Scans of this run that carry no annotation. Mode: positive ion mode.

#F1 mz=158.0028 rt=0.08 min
peak_mz	relative abundance
55.9348	11
78.9971	10
97.0075	44
106.9919	46
125.0024	100
128.9506	14
135.9453	6
146.9612	8

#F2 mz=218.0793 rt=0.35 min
peak_mz	relative abundance
84.0808	5
84.9597	27
88.9527	6
149.0125	5
162.9206	5
173.0129	6
180.9313	9
184.9693	7
190.0852	6
191.9413	14
198.9843	14
200.1279	100
200.1650	8
200.9258	8
200.9463	11
201.1316	5
203.0155	9
205.0119	6
208.9253	6
218.0806	30

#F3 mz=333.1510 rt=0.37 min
peak_mz	relative abundance
84.9596	11
108.1175	2
130.8240	2
135.0026	20
149.0596	11
149.8606	2
164.9706	2
192.9112	3
218.9518	3
227.1999	19
232.9276	3
250.9382	3
294.8723	3
302.8961	4
303.9435	2
310.3776	13
311.8932	2
317.3722	8
319.3820	9
320.8882	3
330.3918	3
333.1512	100

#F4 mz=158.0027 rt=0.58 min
peak_mz	relative abundance
55.9348	8
78.9971	8
97.0075	43
106.9918	43
125.0024	100
128.9505	9
135.9452	4
146.9611	6

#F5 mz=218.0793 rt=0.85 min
peak_mz	relative abundance
81.0336	4
84.9597	24
88.9525	4
131.0014	4
149.0123	5
176.0706	4
180.9305	6
182.9362	4
190.0858	6
191.0218	6
191.9414	15
194.9433	25
199.9968	7
200.1279	100
200.1642	10
200.9256	8
200.9463	10
208.9263	4
218.0805	30

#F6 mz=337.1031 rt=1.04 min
peak_mz	relative abundance
84.9596	9
90.9763	5
232.9294	5
247.7716	5
268.9208	7
280.9166	8
286.9317	31
286.9741	19
290.8962	88
291.8955	16
295.9172	11
296.9153	26
308.9081	100
309.9066	10
313.8878	6
314.8821	22
314.9260	70
318.9013	25
325.3880	5
326.9242	16
332.9340	5
337.1041	29

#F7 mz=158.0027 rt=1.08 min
peak_mz	relative abundance
55.9348	7
78.9971	8
97.0075	44
106.9918	42
125.0024	100
128.9505	8
146.9611	5

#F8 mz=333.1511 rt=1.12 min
peak_mz	relative abundance
63.9641	2
68.9831	2
71.9355	2
84.9598	8
118.9563	2
134.8821	2
135.0028	20
149.0599	11
200.9394	3
218.9498	3
227.2001	15
232.9276	3
294.8723	5
298.7179	3
302.8954	5
310.3773	11
315.8798	3
319.3838	3
320.8871	5
321.8807	3
326.3779	3
333.1517	100

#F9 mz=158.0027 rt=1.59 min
peak_mz	relative abundance
55.9348	6
78.9971	7
97.0075	44
106.9918	43
125.0024	100
128.9505	7
146.9611	5

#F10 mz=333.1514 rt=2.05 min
peak_mz	relative abundance
135.0027	33
149.0597	9
193.9644	2
215.8247	2
227.2001	19
236.9668	4
272.8777	2
293.8906	10
302.8972	4
310.3788	3
318.8793	2
319.3837	3
320.8910	3
333.1517	100

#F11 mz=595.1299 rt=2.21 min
peak_mz	relative abundance
237.1115	5
279.0909	6
317.0461	100
318.0488	5
323.0557	5
335.0480	15
353.0588	14
371.0683	17
485.2999	14
486.3050	7

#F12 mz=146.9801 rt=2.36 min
peak_mz	relative abundance
56.9652	6
64.9275	18
84.9597	54
88.9525	17
97.0075	11
100.1121	4
102.9702	13
105.9536	9
120.0235	5
120.9806	6
123.9643	100
128.0191	4
143.9966	5

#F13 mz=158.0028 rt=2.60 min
peak_mz	relative abundance
78.9971	8
97.0075	43
106.9919	41
125.0024	100

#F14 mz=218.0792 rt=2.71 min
peak_mz	relative abundance
84.9597	16
149.0123	7
172.0756	5
172.9521	4
180.9313	7
190.0852	5
191.9414	5
194.9436	7
199.9967	5
200.1280	100
200.1646	9
218.0806	29

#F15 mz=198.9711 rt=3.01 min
peak_mz	relative abundance
84.9597	11
97.0075	11
106.9918	29
125.0024	64
156.9743	7
158.0027	30
174.9848	100
175.9554	8
175.9841	9
176.0130	16
176.9801	10
184.9604	4

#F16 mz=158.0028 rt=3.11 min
peak_mz	relative abundance
78.9971	7
97.0075	44
106.9919	41
125.0024	100

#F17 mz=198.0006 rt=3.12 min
peak_mz	relative abundance
84.9598	5
106.9918	8
125.0024	17
156.9742	7
158.0027	8
174.9849	100
176.0131	5
198.0008	37

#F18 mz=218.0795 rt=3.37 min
peak_mz	relative abundance
84.9597	13
149.0119	6
172.9521	6
180.9310	5
183.9415	4
190.0854	5
194.9437	4
199.9965	7
200.1279	100
200.1653	5
218.0806	30

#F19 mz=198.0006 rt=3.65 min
peak_mz	relative abundance
84.9597	5
106.9919	10
125.0025	26
156.9743	7
158.0028	13
174.9848	100
176.0132	7
179.9899	4
198.0007	38

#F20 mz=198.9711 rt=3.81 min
peak_mz	relative abundance
74.0965	5
84.9597	14
97.0075	15
106.9918	47
125.0024	100
156.9742	5
158.0028	44
174.9848	75
175.9552	7
175.9840	6
176.0132	26
176.9805	10

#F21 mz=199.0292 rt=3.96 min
peak_mz	relative abundance
74.0966	6
84.9597	12
97.0075	17
106.9919	42
125.0025	100
128.9507	6
146.9612	4
156.9742	4
158.0029	43
174.9848	53
175.9555	7
175.9844	7
176.0132	25
176.9805	12

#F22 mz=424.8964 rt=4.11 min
peak_mz	relative abundance
59.0497	4
85.0601	4
90.9767	100
97.1282	4
107.9790	4
220.9347	77
288.9221	43
314.8824	22
332.8938	11
360.8520	11
400.4621	5

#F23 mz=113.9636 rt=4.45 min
peak_mz	relative abundance
62.0241	5
71.0294	100
72.9374	19
80.0345	21
90.9477	8
100.0242	5

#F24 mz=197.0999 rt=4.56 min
peak_mz	relative abundance
84.9597	11
97.0076	13
106.9919	42
125.0025	100
156.9744	6
158.0029	42
170.1173	6
174.9849	92
175.9551	9
176.0133	22

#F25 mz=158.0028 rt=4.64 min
peak_mz	relative abundance
78.9971	8
97.0076	44
102.0913	9
106.9919	43
125.0025	100

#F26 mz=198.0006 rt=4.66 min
peak_mz	relative abundance
84.9598	11
97.0076	10
106.9919	29
125.0025	70
156.9738	8
158.0029	28
170.1174	8
174.9849	100
176.0131	19
179.9903	5
180.1021	4
198.0009	42

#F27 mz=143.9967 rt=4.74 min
peak_mz	relative abundance
56.9652	12
62.9294	10
70.0128	12
79.0180	73
84.9597	100
88.0231	37
98.0964	5
102.9702	19
103.9555	6
120.0236	8
120.9807	7
121.9661	61
122.0191	7

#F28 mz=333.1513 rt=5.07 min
peak_mz	relative abundance
135.0026	39
149.0595	11
227.2003	19
236.9655	3
333.1520	100

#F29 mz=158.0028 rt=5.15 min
peak_mz	relative abundance
78.9972	7
90.9766	5
97.0076	45
102.0913	4
106.9919	42
112.1121	5
125.0025	100

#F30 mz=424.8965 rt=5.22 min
peak_mz	relative abundance
90.9766	100
220.9345	59
288.9219	36
314.8818	13
360.8531	14

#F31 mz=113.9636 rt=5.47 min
peak_mz	relative abundance
62.0241	4
71.0293	100
72.9373	8
80.0345	21
90.9476	4
100.0243	5

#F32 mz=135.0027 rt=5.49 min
peak_mz	relative abundance
56.9652	12
71.0294	20
84.9598	100
92.9498	5
102.9703	21
120.9809	11

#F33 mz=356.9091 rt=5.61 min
peak_mz	relative abundance
90.9766	100
220.9347	62
288.9215	23
320.8588	5

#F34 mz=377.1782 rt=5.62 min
peak_mz	relative abundance
67.8792	2
193.1398	4
227.2008	55
290.8965	34
308.9077	28
362.6582	3
371.1103	3
377.1782	100

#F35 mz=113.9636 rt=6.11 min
peak_mz	relative abundance
71.0293	100
72.9373	6
80.0345	22
100.0242	5

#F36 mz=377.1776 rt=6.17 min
peak_mz	relative abundance
89.0595	3
108.8529	3
160.0100	3
162.1276	3
227.2008	59
290.8972	33
308.9066	27
377.1782	100

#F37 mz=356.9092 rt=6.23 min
peak_mz	relative abundance
90.9766	100
220.9346	60
288.9212	18
320.8585	4

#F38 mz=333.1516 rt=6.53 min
peak_mz	relative abundance
90.9770	3
135.0030	34
149.0597	7
176.8800	3
184.1831	3
227.2003	20
236.9655	5
333.1520	100

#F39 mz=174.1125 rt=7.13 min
peak_mz	relative abundance
58.0656	6
72.0811	10
82.0652	7
84.9598	21
86.0599	9
86.0965	100
87.0441	18
90.0550	6
92.9497	21
100.0756	50
113.9637	6
114.0545	9
114.0914	66
128.1069	77
128.1434	23
131.1179	52
132.1017	5
141.9594	8
145.1336	11
150.0141	17
156.1020	26
174.1144	67

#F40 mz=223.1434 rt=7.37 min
peak_mz	relative abundance
90.9765	4
113.9638	27
114.9482	9
131.9744	10
132.9586	15
137.9640	17
141.9585	17
153.9588	7
155.9747	100
156.9837	29
159.9457	10
159.9690	15
165.0546	4
174.9937	18
177.9566	67
178.1224	7
181.1331	10
195.1485	10
196.1326	7
200.9724	77
201.9731	10
223.1427	16

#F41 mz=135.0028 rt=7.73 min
peak_mz	relative abundance
61.9095	22
64.9276	50
71.0295	88
78.9154	22
80.0346	35
86.0965	45
88.0758	26
88.1037	30
91.0006	40
92.9502	29
116.8870	26
123.9646	27
135.0026	100

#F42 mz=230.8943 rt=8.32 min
peak_mz	relative abundance
86.0965	5
90.9767	6
148.0876	5
149.0703	5
184.8891	100
185.8891	8

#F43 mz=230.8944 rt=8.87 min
peak_mz	relative abundance
90.9767	4
148.0874	5
184.8890	100
185.8896	4
212.1290	6

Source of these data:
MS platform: Q Exactive
Study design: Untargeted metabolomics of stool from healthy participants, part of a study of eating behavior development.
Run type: blank
Method: C18 RP-UHPLC, Q Exactive, positive mode
Title: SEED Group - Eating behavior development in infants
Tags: Metabolomics
Repository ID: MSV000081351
